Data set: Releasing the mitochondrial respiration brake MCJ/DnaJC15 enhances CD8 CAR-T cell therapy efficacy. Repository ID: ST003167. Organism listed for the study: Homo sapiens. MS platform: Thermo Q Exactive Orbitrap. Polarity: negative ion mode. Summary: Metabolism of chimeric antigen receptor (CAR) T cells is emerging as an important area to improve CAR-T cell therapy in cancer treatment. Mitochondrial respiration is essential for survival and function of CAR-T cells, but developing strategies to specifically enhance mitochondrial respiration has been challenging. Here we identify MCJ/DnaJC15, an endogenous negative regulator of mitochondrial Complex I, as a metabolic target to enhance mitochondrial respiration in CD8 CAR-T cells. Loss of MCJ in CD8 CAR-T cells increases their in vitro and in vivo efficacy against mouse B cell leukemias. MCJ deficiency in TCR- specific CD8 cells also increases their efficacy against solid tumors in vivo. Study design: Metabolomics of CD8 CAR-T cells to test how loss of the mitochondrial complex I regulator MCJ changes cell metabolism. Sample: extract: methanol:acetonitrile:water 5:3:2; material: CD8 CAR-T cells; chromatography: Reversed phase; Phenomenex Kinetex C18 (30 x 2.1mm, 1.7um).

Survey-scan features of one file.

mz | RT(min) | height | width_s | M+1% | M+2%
186.052 | 0.30 | 1.1e4 | 2 | - | -
175.952 | 0.30 | 1.1e4 | 4 | - | -
172.036 | 0.30 | 1.1e4 | 2 | - | -
206.980 | 0.30 | 8.9e3 | 3 | - | -
172.957 | 0.30 | 8.9e3 | 3 | - | -
108.923 | 0.30 | 8.4e3 | 3 | - | -
151.951 | 0.30 | 8.4e3 | 4 | - | -
220.995 | 0.30 | 7.9e3 | 2 | - | -
286.944 | 0.30 | 7.0e3 | 2 | - | -
158.020 | 0.30 | 6.7e3 | 2 | - | -
356.907 | 0.30 | 6.6e3 | 3 | - | -
355.909 | 0.30 | 5.7e3 | 2 | - | -
154.946 | 0.30 | 5.6e3 | 3 | - | -
205.962 | 0.30 | 5.5e3 | 3 | - | -
370.922 | 0.30 | 5.4e3 | 3 | - | -
192.981 | 0.30 | 5.3e3 | 3 | - | -
161.936 | 0.30 | 5.3e3 | 3 | - | -
162.954 | 0.30 | 4.9e3 | 3 | - | -
342.891 | 0.30 | 4.5e3 | 2 | - | -
231.978 | 0.30 | 4.4e3 | 2 | - | -
133.941 | 0.30 | 4.2e3 | 3 | - | -
369.925 | 0.30 | 4.2e3 | 2 | - | -
117.946 | 0.30 | 4.1e3 | 3 | - | -
104.928 | 0.30 | 3.6e3 | 3 | - | -
106.917 | 0.30 | 3.3e3 | 3 | - | -
130.086 | 0.31 | 2.6e6 | 2 | 7 | -
234.975 | 0.31 | 4.8e5 | 4 | 5 | 39
115.919 | 0.31 | 1.9e5 | 3 | - | -
174.954 | 0.31 | 1.7e5 | 4 | 4 | 37
103.039 | 0.31 | 1.1e5 | 4 | - | -
115.039 | 0.31 | 8.8e4 | 2 | 4 | -
220.960 | 0.31 | 5.6e4 | 4 | - | -
198.074 | 0.31 | 4.4e4 | 2 | - | -
160.938 | 0.31 | 3.7e4 | 5 | - | -
89.924 | 0.31 | 3.1e4 | 4 | - | -
176.969 | 0.31 | 2.8e4 | 4 | - | -
238.968 | 0.31 | 2.5e4 | 4 | - | -
117.054 | 0.31 | 2.2e4 | 3 | - | -
222.955 | 0.31 | 2.2e4 | 4 | - | -
145.049 | 0.31 | 2.0e4 | 2 | - | -
90.922 | 0.31 | 1.8e4 | 4 | - | -
107.925 | 0.31 | 1.7e4 | 3 | - | -
162.933 | 0.31 | 1.7e4 | 4 | - | -
137.034 | 0.31 | 1.6e4 | 3 | - | -
206.944 | 0.31 | 1.6e4 | 4 | - | -
243.062 | 0.31 | 1.4e4 | 3 | - | -
99.924 | 0.31 | 1.2e4 | 6 | - | -
178.965 | 0.31 | 1.2e4 | 3 | - | -
190.985 | 0.31 | 1.0e4 | 4 | - | -
178.947 | 0.31 | 1.0e4 | 3 | - | -
99.044 | 0.31 | 6.6e3 | 4 | - | -
148.938 | 0.31 | 6.6e3 | 3 | - | -
208.939 | 0.31 | 5.3e3 | 4 | - | -
146.922 | 0.31 | 4.7e3 | 4 | - | -
193.962 | 0.31 | 3.4e3 | 3 | - | -
71.049 | 0.31 | 3.2e3 | 3 | - | -
106.979 | 0.31 | 3.2e3 | 3 | - | -
82.953 | 0.32 | 8.9e4 | 3 | - | -
84.950 | 0.32 | 3.0e4 | 5 | - | -
100.932 | 0.32 | 2.2e4 | 11 | - | -
116.920 | 0.32 | 2.0e4 | 11 | - | -
130.943 | 0.32 | 1.3e4 | 4 | - | -
160.934 | 0.32 | 1.1e4 | 4 | - | -
159.065 | 0.32 | 9.4e3 | 2 | - | -
118.925 | 0.32 | 7.6e3 | 4 | - | -
121.914 | 0.32 | 6.8e3 | 4 | - | -
109.039 | 0.32 | 5.7e3 | 4 | - | -
159.938 | 0.32 | 5.3e3 | 4 | - | -
166.050 | 0.32 | 6.2e4 | 2 | - | -
135.893 | 0.32 | 3.7e4 | 2 | - | -
129.054 | 0.32 | 2.8e4 | 5 | - | -
173.081 | 0.32 | 2.0e4 | 2 | - | -
138.055 | 0.32 | 1.6e4 | 2 | - | -
83.049 | 0.32 | 1.2e4 | 3 | - | -
127.039 | 0.32 | 7.7e3 | 6 | - | -
117.918 | 0.32 | 4.9e3 | 8 | - | -
78.958 | 0.33 | 2.0e5 | 4 | - | -
96.959 | 0.34 | 6.1e4 | 3 | - | -
187.097 | 0.34 | 3.1e4 | 2 | - | -
96.008 | 0.34 | 6.2e3 | 20 | - | -
82.028 | 0.34 | 4.9e3 | 12 | - | -
185.081 | 0.34 | 3.8e3 | 3 | - | -
89.023 | 0.35 | 1.1e6 | 3 | - | -
121.028 | 0.35 | 1.6e5 | 3 | 8 | -
482.961 | 0.35 | 7.7e3 | 6 | - | -
158.081 | 0.35 | 4.4e3 | 2 | - | -
164.071 | 0.36 | 1.7e6 | 2 | - | -
505.988 | 0.36 | 2.4e4 | 9 | 14 | -
114.933 | 0.36 | 1.7e4 | 17 | - | -
99.924 | 0.36 | 1.6e4 | 4 | - | -
179.013 | 0.36 | 1.5e4 | 8 | - | -
72.008 | 0.36 | 1.1e4 | 17 | - | -
164.997 | 0.36 | 9.7e3 | 7 | - | -
221.024 | 0.36 | 9.5e3 | 8 | - | -
139.075 | 0.36 | 6.4e3 | 2 | - | -
481.977 | 0.36 | 3.4e3 | 7 | - | -
116.927 | 0.37 | 3.3e5 | 7 | - | -
129.054 | 0.37 | 2.0e5 | 2 | 7 | -
117.927 | 0.37 | 3.6e4 | 18 | - | -
178.050 | 0.37 | 2.8e4 | 2 | - | -
207.008 | 0.37 | 8.7e3 | 7 | - | -
133.013 | 0.37 | 8.2e3 | 5 | - | -
198.917 | 0.37 | 3.9e3 | 6 | - | -
85.064 | 0.37 | 3.6e3 | 3 | - | -
178.883 | 0.37 | 3.3e3 | 5 | - | -
196.894 | 0.37 | 2.4e4 | 6 | - | -
249.088 | 0.37 | 2.0e4 | 2 | - | -
261.088 | 0.37 | 1.1e4 | 2 | - | -
118.925 | 0.37 | 9.9e3 | 15 | - | -
263.097 | 0.37 | 8.2e3 | 2 | - | -
159.102 | 0.37 | 4.8e3 | 3 | - | -
147.066 | 0.37 | 4.0e3 | 2 | - | -
96.971 | 0.37 | 3.3e3 | 6 | - | -
307.112 | 0.38 | 2.5e5 | 2 | - | -
75.007 | 0.38 | 6.5e4 | 2 | - | -
229.134 | 0.38 | 5.6e4 | 2 | - | -
216.853 | 0.38 | 2.3e4 | 8 | - | -
217.853 | 0.38 | 5.7e3 | 8 | - | -
164.034 | 0.38 | 3.5e3 | 3 | - | -
172.097 | 0.38 | 3.2e3 | 4 | - | -
134.893 | 0.39 | 9.3e5 | 10 | - | -
136.890 | 0.39 | 3.3e5 | 10 | - | -
135.893 | 0.39 | 1.1e5 | 9 | 6 | 33
101.023 | 0.39 | 4.5e4 | 3 | - | -
132.899 | 0.39 | 4.2e4 | 10 | - | -
71.012 | 0.39 | 4.0e4 | 6 | - | -
138.889 | 0.39 | 8.2e3 | 9 | - | -
125.899 | 0.39 | 7.1e3 | 7 | - | -
104.042 | 0.39 | 5.7e3 | 9 | - | -
191.019 | 0.39 | 5.7e3 | 7 | - | -
183.102 | 0.39 | 4.3e3 | 3 | - | -
234.819 | 0.39 | 4.1e3 | 5 | - | -
75.007 | 0.40 | 6.6e4 | 3 | - | -
74.023 | 0.40 | 3.0e4 | 2 | - | -
94.979 | 0.40 | 4.6e3 | 12 | - | -
178.858 | 0.40 | 4.0e3 | 8 | - | -
171.946 | 0.40 | 3.6e3 | 11 | - | -
89.023 | 0.41 | 1.1e6 | 5 | - | -
203.082 | 0.41 | 2.4e5 | 2 | - | -
194.905 | 0.41 | 6.2e4 | 9 | - | -
83.024 | 0.41 | 1.6e4 | 17 | - | -
195.905 | 0.41 | 1.2e4 | 8 | - | -
216.928 | 0.41 | 7.2e3 | 6 | - | -
161.913 | 0.41 | 4.0e3 | 9 | - | -
115.075 | 0.43 | 1.7e4 | 15 | - | -
106.040 | 0.43 | 3.8e3 | 7 | - | -
69.008 | 0.43 | 3.7e3 | 11 | - | -
307.112 | 0.43 | 5.7e4 | 2 | - | -
162.892 | 0.43 | 1.0e4 | 9 | - | -
118.931 | 0.43 | 3.7e3 | 11 | - | -
289.102 | 0.44 | 3.9e5 | 2 | 16 | -
333.091 | 0.44 | 5.2e4 | 2 | - | -
355.073 | 0.44 | 2.5e4 | 2 | - | -
159.893 | 0.44 | 6.8e3 | 9 | - | -
157.076 | 0.44 | 4.3e3 | 3 | - | -
160.892 | 0.45 | 7.0e3 | 8 | - | -
170.027 | 0.45 | 4.9e3 | 19 | - | -
164.894 | 0.45 | 4.7e3 | 8 | - | -
161.893 | 0.45 | 4.4e3 | 9 | - | -
158.892 | 0.45 | 4.3e3 | 8 | - | -
99.924 | 0.46 | 1.1e4 | 4 | - | -
156.894 | 0.46 | 6.1e3 | 9 | - | -
180.859 | 0.47 | 5.9e3 | 8 | - | -
174.860 | 0.47 | 4.6e3 | 7 | - | -
177.859 | 0.47 | 4.6e3 | 3 | - | -
182.861 | 0.47 | 3.4e3 | 3 | - | -
245.093 | 0.48 | 2.2e6 | 2 | 14 | -
89.023 | 0.48 | 1.1e6 | 4 | - | -
345.018 | 0.48 | 2.3e5 | 2 | - | -
121.028 | 0.48 | 7.5e4 | 2 | - | -
203.082 | 0.48 | 7.3e4 | 2 | - | -
87.007 | 0.48 | 4.5e4 | 5 | - | -
127.014 | 0.48 | 3.2e4 | 16 | - | -
168.102 | 0.48 | 4.7e3 | 2 | - | -
229.144 | 0.48 | 3.2e3 | 4 | - | -
171.102 | 0.49 | 3.8e4 | 3 | 12 | -
130.943 | 0.49 | 3.8e4 | 3 | - | -
180.066 | 0.49 | 4.3e3 | 3 | - | -
255.114 | 0.49 | 2.0e4 | 2 | - | -
685.201 | 0.49 | 1.0e4 | 2 | - | -
168.988 | 0.50 | 2.3e6 | 2 | - | -
212.979 | 0.50 | 8.6e5 | 2 | - | -
333.092 | 0.50 | 8.6e4 | 2 | 17 | -
71.012 | 0.50 | 4.3e4 | 5 | - | -
289.102 | 0.50 | 2.5e4 | 2 | - | -
108.044 | 0.50 | 2.3e4 | 2 | - | -
185.117 | 0.50 | 1.3e4 | 5 | - | -
136.039 | 0.50 | 1.1e4 | 6 | - | -
141.091 | 0.50 | 6.4e3 | 6 | - | -
159.102 | 0.50 | 4.4e3 | 16 | - | -
176.071 | 0.50 | 3.4e3 | 9 | - | -
138.018 | 0.51 | 2.8e5 | 2 | - | -
307.112 | 0.51 | 1.1e5 | 2 | - | -
248.973 | 0.51 | 2.0e4 | 17 | - | -
129.091 | 0.51 | 1.4e4 | 5 | - | -
211.133 | 0.51 | 5.8e3 | 3 | - | -
168.029 | 0.51 | 3.5e3 | 3 | - | -
143.106 | 0.52 | 4.2e6 | 2 | 9 | -
114.935 | 0.52 | 3.6e5 | 13 | 2 | 46
116.920 | 0.52 | 7.3e4 | 3 | - | -
224.165 | 0.52 | 2.6e4 | 3 | - | -
135.044 | 0.52 | 2.5e4 | 5 | 9 | -
89.020 | 0.52 | 1.1e4 | 5 | - | -
199.133 | 0.52 | 9.1e3 | 4 | - | -
225.110 | 0.52 | 7.8e3 | 2 | - | -
225.149 | 0.52 | 7.0e3 | 3 | - | -
84.989 | 0.52 | 6.2e3 | 3 | - | -
173.117 | 0.52 | 5.7e3 | 4 | - | -
225.007 | 0.52 | 4.7e3 | 2 | - | -
92.973 | 0.52 | 3.3e3 | 6 | - | -
144.044 | 0.53 | 4.4e4 | 2 | - | -
299.044 | 0.53 | 1.3e4 | 3 | - | -
209.154 | 0.53 | 9.1e3 | 3 | - | -
253.144 | 0.53 | 6.8e3 | 2 | - | -
241.144 | 0.53 | 6.6e3 | 2 | - | -
213.149 | 0.53 | 6.5e3 | 4 | - | -
269.139 | 0.53 | 4.3e3 | 2 | - | -
239.077 | 0.54 | 1.3e5 | 2 | - | -
151.039 | 0.54 | 2.4e4 | 2 | - | -
99.924 | 0.54 | 2.2e4 | 3 | - | -
165.040 | 0.54 | 1.2e4 | 2 | - | -
285.083 | 0.54 | 1.1e4 | 2 | - | -
329.233 | 0.54 | 1.1e4 | 2 | - | -
299.099 | 0.54 | 1.0e4 | 2 | - | -
221.067 | 0.54 | 1.0e4 | 3 | - | -
240.077 | 0.54 | 9.4e3 | 3 | - | -
241.074 | 0.54 | 8.4e3 | 2 | - | -
187.133 | 0.54 | 6.6e3 | 3 | - | -
275.054 | 0.54 | 4.7e3 | 2 | - | -
155.070 | 0.54 | 4.2e3 | 9 | - | -
155.107 | 0.54 | 3.6e3 | 3 | - | -
150.001 | 0.54 | 1.2e5 | 2 | - | -
152.034 | 0.54 | 9.4e4 | 2 | - | -
113.925 | 0.54 | 6.9e4 | 3 | - | -
101.023 | 0.54 | 5.6e4 | 4 | - | -
127.048 | 0.54 | 5.2e3 | 12 | - | -
149.060 | 0.54 | 4.8e3 | 9 | - | -
280.983 | 0.54 | 3.6e3 | 2 | - | -
89.023 | 0.55 | 1.5e6 | 4 | 4 | -
157.122 | 0.55 | 2.0e5 | 2 | 11 | -
116.919 | 0.55 | 1.8e5 | 2 | - | -
239.128 | 0.55 | 2.9e4 | 2 | - | -
160.934 | 0.55 | 2.3e4 | 9 | - | -
195.138 | 0.55 | 1.9e4 | 3 | - | -
165.055 | 0.55 | 1.8e4 | 3 | - | -
253.093 | 0.55 | 1.2e4 | 3 | - | -
161.099 | 0.55 | 1.0e4 | 2 | - | -
89.940 | 0.55 | 8.2e3 | 13 | - | -
227.165 | 0.55 | 6.6e3 | 3 | - | -
202.965 | 0.55 | 5.0e3 | 11 | - | -
169.122 | 0.55 | 4.0e3 | 2 | - | -
103.039 | 0.56 | 1.6e5 | 23 | - | -
166.050 | 0.56 | 2.4e4 | 2 | - | -
179.070 | 0.56 | 1.5e4 | 2 | - | -
214.832 | 0.56 | 1.4e4 | 22 | - | -
115.915 | 0.56 | 1.3e4 | 3 | - | -
212.834 | 0.56 | 1.2e4 | 29 | - | -
237.098 | 0.56 | 9.9e3 | 2 | - | -
211.127 | 0.56 | 9.1e3 | 3 | - | -
305.032 | 0.56 | 7.5e3 | 2 | - | -
241.181 | 0.56 | 5.9e3 | 2 | - | -
150.888 | 0.56 | 4.5e3 | 5 | - | -
91.938 | 0.56 | 4.0e3 | 9 | - | -
311.223 | 0.56 | 3.6e3 | 3 | - | -
146.965 | 0.56 | 3.5e3 | 2 | - | -
223.028 | 0.57 | 7.9e4 | 2 | - | -
171.138 | 0.57 | 7.7e4 | 3 | 10 | -
239.059 | 0.57 | 5.2e4 | 2 | - | -
193.086 | 0.57 | 1.5e4 | 2 | - | -
224.027 | 0.57 | 1.0e4 | 3 | - | -
177.091 | 0.57 | 8.1e3 | 3 | - | -
225.025 | 0.57 | 6.8e3 | 4 | - | -
206.154 | 0.57 | 5.3e3 | 2 | - | -
284.878 | 0.57 | 5.1e3 | 13 | - | -
188.949 | 0.57 | 4.2e3 | 16 | - | -
183.138 | 0.57 | 3.4e3 | 4 | - | -
313.238 | 0.57 | 3.2e3 | 3 | - | -
223.133 | 0.58 | 5.5e4 | 2 | - | -
117.918 | 0.58 | 4.5e4 | 4 | - | -
191.107 | 0.58 | 3.1e4 | 2 | - | -
211.133 | 0.58 | 2.1e4 | 2 | - | -
82.040 | 0.58 | 5.1e3 | 21 | - | -
237.149 | 0.58 | 3.1e3 | 3 | - | -
297.153 | 0.59 | 4.4e5 | 2 | - | -
130.943 | 0.59 | 4.0e5 | 28 | 1 | 3
136.890 | 0.59 | 2.1e5 | 5 | - | -
116.920 | 0.59 | 1.9e5 | 2 | - | -
200.858 | 0.59 | 1.2e5 | 11 | - | -
135.894 | 0.59 | 7.1e4 | 8 | - | -
131.943 | 0.59 | 5.0e4 | 28 | - | -
251.059 | 0.59 | 3.0e4 | 2 | - | -
269.212 | 0.59 | 2.7e4 | 3 | - | -
201.858 | 0.59 | 2.6e4 | 11 | - | -
128.948 | 0.59 | 1.7e4 | 28 | - | -
185.154 | 0.59 | 1.6e4 | 2 | - | -
271.228 | 0.59 | 1.5e4 | 2 | - | -
198.864 | 0.59 | 1.2e4 | 8 | - | -
202.857 | 0.59 | 6.8e3 | 6 | - | -
134.888 | 0.59 | 4.5e3 | 4 | - | -
243.196 | 0.59 | 4.3e3 | 3 | - | -
311.169 | 0.60 | 9.2e5 | 2 | 19 | -
197.807 | 0.60 | 2.9e5 | 3 | 2 | 50
195.810 | 0.60 | 2.2e5 | 2 | - | -
75.007 | 0.60 | 1.1e5 | 3 | - | -
112.050 | 0.60 | 7.8e4 | 4 | - | -
87.007 | 0.60 | 7.7e4 | 7 | - | -
101.023 | 0.60 | 6.9e4 | 3 | - | -
99.924 | 0.60 | 4.7e4 | 4 | - | -
163.839 | 0.60 | 3.8e4 | 3 | - | -
144.922 | 0.60 | 3.7e4 | 29 | - | -
313.078 | 0.60 | 3.0e4 | 2 | - | -
201.801 | 0.60 | 2.9e4 | 2 | - | -
162.838 | 0.60 | 2.3e4 | 2 | - | -
160.841 | 0.60 | 2.2e4 | 2 | - | -
169.833 | 0.60 | 1.6e4 | 25 | - | -
225.149 | 0.60 | 1.6e4 | 3 | - | -
193.815 | 0.60 | 1.5e4 | 2 | - | -
263.772 | 0.60 | 1.5e4 | 2 | - | -
142.943 | 0.60 | 1.3e4 | 9 | - | -
291.786 | 0.60 | 1.2e4 | 2 | - | -
293.783 | 0.60 | 1.2e4 | 2 | - | -
167.833 | 0.60 | 9.4e3 | 3 | - | -
183.011 | 0.60 | 8.2e3 | 2 | - | -
265.769 | 0.60 | 5.9e3 | 3 | - | -
295.780 | 0.60 | 5.2e3 | 2 | - | -
118.925 | 0.60 | 4.1e3 | 3 | - | -
190.858 | 0.60 | 3.5e3 | 2 | - | -
637.141 | 0.60 | 3.3e3 | 5 | - | -
231.869 | 0.60 | 3.2e3 | 6 | - | -
89.023 | 0.60 | 1.8e6 | 5 | 3 | -
325.184 | 0.60 | 6.8e5 | 2 | 19 | -
130.086 | 0.60 | 1.6e5 | 4 | - | -
127.014 | 0.60 | 5.8e4 | 9 | - | -
293.179 | 0.60 | 5.0e4 | 2 | - | -
165.836 | 0.60 | 3.6e4 | 3 | - | -
199.170 | 0.60 | 2.2e4 | 2 | - | -
261.775 | 0.60 | 1.7e4 | 2 | - | -
100.003 | 0.60 | 1.3e4 | 18 | - | -
171.831 | 0.60 | 1.1e4 | 16 | - | -
230.869 | 0.60 | 9.8e3 | 11 | - | -
189.861 | 0.60 | 4.3e3 | 3 | - | -
115.919 | 0.61 | 1.7e6 | 28 | - | -
339.200 | 0.61 | 1.6e5 | 2 | 18 | -
101.932 | 0.61 | 2.7e4 | 28 | - | -
233.154 | 0.61 | 2.1e4 | 2 | - | -
297.243 | 0.61 | 1.5e4 | 3 | 20 | -
299.259 | 0.61 | 1.4e4 | 2 | - | -
113.023 | 0.61 | 1.4e4 | 11 | - | -
307.194 | 0.61 | 1.1e4 | 2 | - | -
102.931 | 0.61 | 7.4e3 | 20 | - | -
250.145 | 0.61 | 6.0e3 | 3 | - | -
113.925 | 0.62 | 8.7e4 | 11 | - | -
87.007 | 0.62 | 7.4e4 | 15 | - | -
165.040 | 0.62 | 6.8e4 | 2 | - | -
149.008 | 0.62 | 2.3e4 | 2 | - | -
98.938 | 0.62 | 1.2e4 | 28 | - | -
166.039 | 0.62 | 5.4e3 | 3 | - | -
213.185 | 0.62 | 4.5e3 | 2 | - | -
116.919 | 0.63 | 2.0e5 | 10 | 7 | -
365.164 | 0.63 | 1.0e4 | 5 | 25 | -
100.925 | 0.63 | 6.4e3 | 17 | - | -
199.850 | 0.63 | 3.7e3 | 6 | - | -
116.933 | 0.64 | 1.4e5 | 2 | - | -
117.918 | 0.64 | 5.0e4 | 8 | - | -
227.201 | 0.64 | 2.5e4 | 3 | - | -
115.915 | 0.64 | 1.3e4 | 9 | - | -
187.097 | 0.64 | 5.9e3 | 10 | - | -
156.990 | 0.64 | 4.8e3 | 9 | - | -
173.081 | 0.65 | 5.0e3 | 3 | - | -
101.023 | 0.66 | 1.5e5 | 4 | - | -
253.217 | 0.66 | 5.7e4 | 2 | - | -
114.055 | 0.66 | 5.2e4 | 4 | - | -
305.197 | 0.66 | 4.3e4 | 5 | 15 | -
159.029 | 0.66 | 1.1e4 | 7 | - | -
137.034 | 0.66 | 7.5e3 | 17 | - | -
303.233 | 0.66 | 5.2e3 | 2 | - | -
341.174 | 0.66 | 3.6e3 | 4 | - | -
224.027 | 0.66 | 3.1e3 | 6 | - | -
130.086 | 0.66 | 3.3e5 | 4 | 6 | -
116.070 | 0.66 | 1.0e5 | 5 | 6 | -
279.233 | 0.66 | 3.8e4 | 2 | - | -
241.217 | 0.66 | 2.0e4 | 2 | - | -
365.218 | 0.66 | 1.2e4 | 4 | 21 | -
99.007 | 0.66 | 1.1e4 | 23 | - | -
351.203 | 0.66 | 6.4e3 | 5 | - | -
163.060 | 0.66 | 5.1e3 | 10 | - | -
111.044 | 0.66 | 3.4e3 | 5 | - | -
89.023 | 0.67 | 1.7e6 | 6 | 3 | -
75.007 | 0.67 | 1.0e5 | 7 | - | -
88.039 | 0.67 | 7.9e4 | 5 | - | -
112.050 | 0.68 | 3.9e5 | 4 | - | -
127.014 | 0.68 | 5.6e4 | 6 | - | -
164.839 | 0.68 | 1.5e4 | 18 | - | -
267.233 | 0.68 | 9.4e3 | 2 | - | -
147.044 | 0.68 | 4.2e3 | 6 | - | -
255.233 | 0.70 | 8.8e5 | 2 | 17 | -
136.890 | 0.70 | 2.3e5 | 8 | - | -
135.893 | 0.70 | 7.7e4 | 5 | 6 | 34
116.070 | 0.70 | 6.8e4 | 8 | - | -
91.021 | 0.70 | 5.1e3 | 3 | - | -
